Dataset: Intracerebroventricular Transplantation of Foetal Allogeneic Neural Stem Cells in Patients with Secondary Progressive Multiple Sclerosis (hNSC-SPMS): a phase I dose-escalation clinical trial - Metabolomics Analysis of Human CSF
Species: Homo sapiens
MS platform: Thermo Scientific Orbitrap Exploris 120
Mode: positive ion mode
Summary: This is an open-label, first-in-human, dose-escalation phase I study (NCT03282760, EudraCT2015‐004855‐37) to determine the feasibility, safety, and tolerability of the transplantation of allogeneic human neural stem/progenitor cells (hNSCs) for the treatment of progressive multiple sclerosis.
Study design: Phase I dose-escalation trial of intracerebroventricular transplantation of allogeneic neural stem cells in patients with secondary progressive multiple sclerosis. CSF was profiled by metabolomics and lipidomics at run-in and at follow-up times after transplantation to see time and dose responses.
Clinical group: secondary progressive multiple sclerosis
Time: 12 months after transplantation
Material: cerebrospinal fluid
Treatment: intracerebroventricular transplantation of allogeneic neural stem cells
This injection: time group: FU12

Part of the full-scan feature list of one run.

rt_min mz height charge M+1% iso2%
0.64 817.345 3.8e5 - - -
0.64 885.333 2.4e5 1 40 -
0.64 681.370 2.3e5 - - -
0.64 874.336 2.0e5 2 66 -
0.64 288.918 1.7e5 - - -
0.64 932.824 9.7e4 - - -
0.64 160.181 6.9e4 - - -
0.64 275.891 6.4e4 - - -
0.64 658.374 6.1e5 - - -
0.64 896.330 5.3e5 2 81 -
0.64 850.837 4.6e5 2 67 -
0.64 918.825 3.5e5 1 59 -
0.64 749.357 3.3e5 - - -
0.64 381.298 2.9e5 - - -
0.64 220.934 2.7e5 - - -
0.64 953.321 1.9e5 2 175 -
0.64 693.369 1.7e5 - - -
0.64 832.820 1.5e5 - - -
0.64 904.816 1.5e5 - - -
0.64 824.831 1.5e5 - - -
0.64 291.193 1.3e5 - - -
0.64 493.202 1.2e5 - - -
0.64 892.819 1.2e5 - - -
0.64 599.002 1.2e5 - - -
0.65 963.816 7.4e5 1 32 -
0.65 812.832 6.8e5 - - -
0.65 582.863 6.7e5 - - -
0.65 828.343 6.1e5 2 88 -
0.65 642.863 5.4e5 - - -
0.65 601.384 5.4e5 2 51 -
0.65 733.848 5.0e5 - - -
0.65 786.825 4.8e5 - - -
0.65 699.854 4.4e5 - - -
0.65 941.321 4.3e5 - - -
0.65 835.829 4.2e5 - - -
0.65 589.885 3.8e5 - - -
0.65 169.095 3.7e5 - - -
0.65 365.194 3.3e5 - - -
0.65 767.841 3.3e5 2 61 -
0.65 869.823 3.2e5 1 34 -
0.65 298.187 3.1e5 - - -
0.65 288.923 3.0e5 - - -
0.65 327.052 2.6e5 - - -
0.65 560.870 2.4e5 - - -
0.65 707.169 2.3e5 1 69 -
0.65 696.845 2.1e5 - - -
0.65 761.356 2.1e5 - - -
0.65 492.883 2.0e5 - - -
0.65 863.337 2.0e5 2 94 -
0.65 764.832 1.7e5 - - -
0.65 463.027 1.6e5 - - -
0.65 395.039 1.5e5 - - -
0.65 908.330 1.3e5 - - -
0.65 541.121 1.3e5 - - -
0.65 319.224 1.1e5 - - -
0.65 181.047 9.7e4 - - -
0.65 161.128 9.5e4 - - -
0.65 718.838 7.1e5 - - -
0.65 310.913 6.1e5 - - -
0.65 650.851 5.7e5 - - -
0.65 801.835 4.9e5 1 20 -
0.65 174.938 4.7e5 - - -
0.65 164.920 4.2e5 - - -
0.65 854.813 3.5e5 - - -
0.65 561.128 3.2e5 1 34 -
0.65 244.924 3.0e5 - - -
0.65 745.347 2.4e5 - - -
0.65 881.320 2.3e5 - - -
0.65 156.042 1.3e5 - - -
0.65 166.047 1.2e5 - - -
0.65 383.204 1.2e5 - - -
0.66 633.150 6.6e5 1 58 49
0.66 191.077 6.3e5 - - -
0.66 270.978 5.6e5 - - -
0.66 135.003 5.5e5 - - -
0.66 293.209 4.5e5 - - -
0.66 411.094 3.4e5 - - -
0.66 178.059 2.6e5 - - -
0.66 106.951 2.5e5 - - -
0.66 146.165 2.4e5 - - -
0.66 321.240 1.9e5 - - -
0.66 467.102 1.3e5 - - -
0.66 234.894 6.8e5 - - -
0.66 550.823 3.9e5 - - -
0.66 200.041 2.3e5 - - -
0.66 179.090 2.2e5 - - -
0.66 287.070 2.0e5 - - -
0.66 575.106 1.3e5 - - -
0.66 646.685 6.6e5 - - -
0.66 704.644 6.5e5 - - -
0.66 150.932 5.5e5 - - -
0.66 580.695 5.1e5 - - -
0.66 714.671 5.0e5 - - -
0.66 522.736 5.0e5 - - -
0.66 396.790 4.9e5 - - -
0.66 772.630 4.7e5 - - -
0.66 278.875 3.9e5 - - -
0.66 350.811 3.3e5 - - -
0.66 252.887 2.6e5 - - -
0.66 534.716 2.2e5 - - -
0.67 512.707 7.0e5 - - -
0.67 752.573 5.8e5 - - -
0.67 454.748 5.7e5 - - -
0.67 224.865 5.6e5 - - -
0.67 630.622 3.6e5 - - -
0.67 584.643 3.5e5 - - -
0.67 810.532 3.1e5 - - -
0.67 348.814 2.7e5 - - -
0.67 870.486 2.2e5 - - -
0.67 572.663 2.1e5 - - -
0.67 682.589 7.5e5 - - -
0.67 570.666 7.3e5 - - -
0.67 676.554 7.2e5 - - -
0.67 98.919 7.1e5 - - -
0.67 672.560 7.1e5 - - -
0.67 564.675 7.1e5 - - -
0.67 628.624 7.1e5 - - -
0.67 734.513 7.0e5 - - -
0.67 664.529 6.9e5 - - -
0.67 554.646 6.9e5 - - -
0.67 732.516 6.4e5 - - -
0.67 742.545 6.3e5 - - -
0.67 686.583 6.1e5 - - -
0.67 562.634 5.2e5 - - -
0.67 744.542 4.9e5 - - -
0.67 396.744 4.9e5 - - -
0.67 620.593 4.9e5 - - -
0.67 800.503 4.8e5 - - -
0.67 678.551 4.7e5 - - -
0.67 142.901 4.7e5 - - -
0.67 788.477 4.6e5 - - -
0.67 338.785 4.6e5 - - -
0.67 514.658 4.5e5 - - -
0.67 282.823 4.4e5 - - -
0.67 730.519 4.0e5 - - -
0.67 280.826 3.9e5 - - -
0.67 740.548 3.9e5 - - -
0.67 724.484 3.8e5 - - -
0.67 668.523 3.7e5 - - -
0.67 466.728 3.7e5 - - -
0.67 662.531 3.5e5 - - -
0.67 722.487 3.4e5 - - -
0.67 612.605 3.4e5 - - -
0.67 446.716 3.3e5 - - -
0.67 622.633 3.3e5 - - -
0.67 454.702 3.2e5 - - -
0.67 524.687 3.1e5 - - -
0.67 726.481 2.8e5 - - -
0.67 582.646 2.7e5 - - -
0.67 812.529 2.6e5 - - -
0.67 526.684 2.6e5 - - -
0.67 468.725 2.3e5 - - -
0.67 270.844 2.1e5 - - -
0.67 512.661 1.8e5 - - -
0.67 700.560 1.7e5 - - -
0.68 494.646 7.2e5 - - -
0.68 792.471 6.8e5 - - -
0.68 436.688 6.8e5 - - -
0.68 340.782 6.4e5 - - -
0.68 456.699 6.4e5 - - -
0.68 270.798 6.3e5 - - -
0.68 400.738 6.2e5 - - -
0.68 448.668 6.1e5 - - -
0.68 790.474 6.1e5 - - -
0.68 390.709 5.8e5 - - -
0.68 330.753 5.6e5 - - -
0.68 516.655 5.5e5 - - -
0.68 666.525 5.1e5 - - -
0.68 328.802 5.1e5 - - -
0.68 610.564 4.8e5 - - -
0.68 458.697 4.8e5 - - -
0.68 802.500 4.6e5 - - -
0.68 506.626 4.6e5 - - -
0.68 794.468 4.5e5 - - -
0.68 504.629 4.4e5 - - -
0.68 804.497 4.1e5 - - -
0.68 386.715 4.0e5 - - -
0.68 450.665 3.9e5 - - -
0.68 378.729 3.9e5 - - -
0.68 574.614 3.7e5 - - -
0.68 328.756 3.6e5 - - -
0.68 746.539 3.6e5 - - -
0.68 564.585 3.4e5 - - -
0.68 572.617 3.4e5 - - -
0.68 518.652 3.1e5 - - -
0.68 798.506 3.0e5 - - -
0.68 444.673 2.9e5 - - -
0.68 622.544 2.8e5 - - -
0.68 798.417 2.7e5 - - -
0.68 374.945 2.7e5 - - -
0.68 566.582 2.4e5 - - -
0.68 320.770 2.3e5 - - -
0.68 858.462 2.3e5 - - -
0.68 602.576 2.2e5 - - -
0.68 388.758 2.2e5 - - -
0.68 612.561 2.2e5 - - -
0.68 259.028 2.0e5 - - -
0.68 544.783 1.9e5 - - -
0.68 432.904 1.8e5 - - -
0.68 522.690 1.7e5 - - -
0.68 496.644 1.6e5 - - -
0.68 900.357 1.2e5 - - -
0.68 424.872 7.3e5 - - -
0.68 446.671 6.5e5 - - -
0.68 422.875 6.0e5 - - -
0.68 506.869 5.9e5 - - -
0.68 552.605 5.8e5 - - -
0.68 316.986 5.2e5 - - -
0.68 540.789 5.2e5 - - -
0.68 484.828 4.6e5 - - -
0.68 185.042 4.5e5 - - -
0.68 250.996 4.3e5 - - -
0.68 480.833 4.2e5 - - -
0.68 426.869 4.1e5 - - -
0.68 212.839 3.9e5 - - -
0.68 598.748 3.9e5 - - -
0.68 796.662 3.9e5 - - -
0.68 600.745 3.8e5 - - -
0.68 620.789 3.7e5 - - -
0.68 508.623 3.5e5 - - -
0.68 214.836 3.5e5 - - -
0.68 562.588 3.0e5 - - -
0.68 104.992 3.0e5 - - -
0.68 170.970 2.9e5 - - -
0.68 368.910 2.9e5 - - -
0.68 658.705 2.6e5 - - -
0.68 538.792 2.6e5 - - -
0.68 554.602 2.2e5 - - -
0.68 602.742 2.2e5 - - -
0.68 716.664 2.1e5 - - -
0.68 624.541 2.1e5 - - -
0.68 596.751 2.1e5 - - -
0.68 660.701 1.8e5 - - -
0.68 434.901 1.8e5 - - -
0.68 718.660 1.6e5 - - -
0.68 486.825 1.5e5 - - -
0.68 150.014 1.3e5 - - -
0.68 221.988 1.2e5 - - -
0.69 672.713 7.0e5 - - -
0.69 164.029 6.9e5 - - -
0.69 788.630 6.5e5 - - -
0.69 608.763 6.4e5 - - -
0.69 728.675 6.1e5 - - -
0.69 778.449 6.0e5 - - -
0.69 784.636 5.9e5 - - -
0.69 322.964 5.9e5 - - -
0.69 786.633 5.8e5 - - -
0.69 726.678 5.7e5 - - -
0.69 786.437 5.7e5 - - -
0.69 152.032 5.7e5 - - -
0.69 90.055 5.5e5 - - -
0.69 436.884 5.3e5 - - -
0.69 730.671 4.7e5 - - -
0.69 434.887 4.6e5 - - -
0.69 666.722 4.6e5 - - -
0.69 842.594 4.5e5 - - -
0.69 904.547 4.5e5 - - -
0.69 542.786 4.3e5 - - -
0.69 906.544 4.1e5 - - -
0.69 544.617 3.9e5 - - -
0.69 263.008 3.7e5 - - -
0.69 902.550 3.6e5 - - -
0.69 674.710 3.5e5 - - -
0.69 438.881 3.4e5 - - -
0.69 510.817 3.2e5 - - -
0.69 732.669 2.6e5 - - -
0.69 796.419 2.4e5 - - -
0.69 800.413 2.3e5 - - -
0.69 850.583 2.3e5 - - -
0.69 788.434 2.1e5 - - -
0.69 512.814 2.1e5 - - -
0.69 794.423 1.7e5 - - -
0.69 896.363 1.6e5 - - -
0.69 802.411 1.6e5 - - -
0.69 340.952 1.4e5 - - -
0.69 144.066 6.8e5 - - -
0.69 550.805 5.9e5 - - -
0.69 614.754 5.9e5 - - -
0.69 499.033 4.8e5 - - -
0.69 354.077 4.5e5 - - -
0.69 556.795 4.5e5 - - -
0.69 848.586 4.5e5 - - -
0.69 233.063 4.4e5 - - -
0.69 211.019 2.3e5 - - -
0.69 117.055 2.3e5 - - -
0.69 618.945 1.8e5 - - -
0.69 412.036 1.7e5 - - -
0.70 238.967 6.4e5 - - -
0.70 115.063 5.9e5 - - -
0.70 228.122 5.2e5 - - -
0.70 296.925 4.9e5 - - -
0.70 231.145 4.6e5 - - -
0.70 335.095 2.7e5 - - -
0.70 255.097 2.1e5 - - -
0.70 129.066 1.8e5 - - -
0.70 245.136 1.8e5 - - -
0.70 83.022 5.7e5 - - -
0.70 235.079 1.8e5 - - -
0.71 257.074 5.2e5 - - -
0.71 201.160 3.3e5 - - -
0.71 212.103 3.2e5 - - -
0.71 190.071 1.6e5 - - -
0.71 171.113 7.3e5 - - -
0.71 314.085 7.1e5 - - -
0.71 305.098 7.1e5 - - -
0.71 256.093 7.0e5 - - -
0.71 148.060 6.4e5 - - -
0.71 244.079 6.3e5 - - -
0.71 211.069 6.1e5 - - -
0.71 119.090 5.7e5 - - -
0.71 157.097 5.4e5 - - -
0.71 274.092 5.2e5 - - -
0.71 72.081 5.1e5 - - -
0.71 560.135 5.1e5 - - -
0.71 158.118 5.0e5 - - -
0.71 233.113 5.0e5 - - -
0.71 283.140 4.8e5 - - -
0.71 193.097 4.7e5 - - -
0.71 153.041 4.7e5 - - -
0.71 245.077 4.4e5 - - -
0.71 349.062 4.3e5 - - -
0.71 153.066 4.2e5 - - -
0.71 280.571 4.1e5 - - -
0.71 228.087 4.0e5 - - -
0.71 183.084 4.0e5 - - -
0.71 232.154 3.9e5 - - -
0.71 213.000 3.4e5 - - -
0.71 189.073 3.1e5 - - -
0.71 173.042 3.1e5 - - -
0.71 206.012 2.8e5 - - -
0.71 280.071 2.5e5 - - -
0.71 176.128 2.3e5 - - -
0.71 148.097 2.2e5 - - -
0.71 150.998 2.1e5 - - -
0.71 186.112 2.0e5 - - -
0.71 218.988 2.0e5 - - -
0.71 226.068 1.7e5 - - -
0.71 305.122 1.7e5 - - -
0.71 115.050 1.7e5 - - -
0.71 251.014 1.6e5 - - -
0.71 186.076 1.5e5 - - -
0.71 250.105 1.4e5 - - -
0.71 176.066 1.4e5 - - -
0.71 172.040 1.4e5 - - -
0.71 174.112 1.3e5 - - -
0.71 292.103 1.1e5 - - -
0.71 272.087 9.0e4 - - -
0.71 173.078 5.9e5 - - -
0.71 96.045 5.4e5 - - -
0.71 272.020 3.2e5 - - -
0.71 242.982 2.8e5 - - -
0.71 148.043 2.2e5 - - -
0.71 94.065 1.9e5 - - -
0.71 146.081 1.8e5 - - -
0.71 102.128 1.6e5 - - -
0.71 175.048 1.4e5 - - -
0.71 143.034 1.0e5 - - -
0.71 168.102 9.3e4 - - -
0.71 143.082 7.3e4 - - -
0.72 120.081 4.6e5 - - -
0.72 343.212 3.1e5 - - -
0.72 181.053 3.0e5 - - -
0.72 102.055 2.5e5 - - -
0.72 176.029 1.8e5 - - -
0.72 86.060 1.4e5 - - -
0.72 180.069 1.0e5 - - -
0.72 185.032 1.0e5 - - -
0.72 126.055 9.7e4 - - -
0.72 192.961 9.4e4 - - -
0.72 124.039 8.0e4 - - -
0.72 210.050 2.7e5 - - -
0.72 261.131 2.4e5 - - -
0.72 168.063 2.0e5 - - -
0.72 195.123 1.6e5 - - -
0.72 151.035 1.3e5 - - -
0.72 373.025 1.2e5 - - -
0.72 310.876 9.7e4 - - -
0.72 190.946 9.7e4 - - -
0.72 501.030 8.6e4 - - -
0.72 371.009 8.4e4 - - -
0.72 136.062 8.1e4 - - -
0.72 212.053 7.0e4 - - -
0.72 183.086 6.9e4 - - -
0.72 268.009 6.8e4 - - -
0.72 424.872 6.3e4 - - -
0.72 319.973 5.8e4 - - -
0.72 199.180 5.3e4 - - -
0.72 87.044 5.3e4 - - -
0.72 422.875 5.1e4 - - -
0.72 221.042 4.0e4 - - -
0.73 140.068 5.7e5 - - -
0.73 171.149 1.6e5 - - -
0.73 552.802 8.8e4 - - -
0.73 156.042 8.5e4 - - -
0.73 272.795 7.9e4 - - -
0.73 382.767 6.5e4 - - -
0.73 670.716 5.4e4 - - -
0.73 98.919 5.2e4 - - -
0.73 668.719 4.8e4 - - -
0.73 484.828 4.4e4 - - -
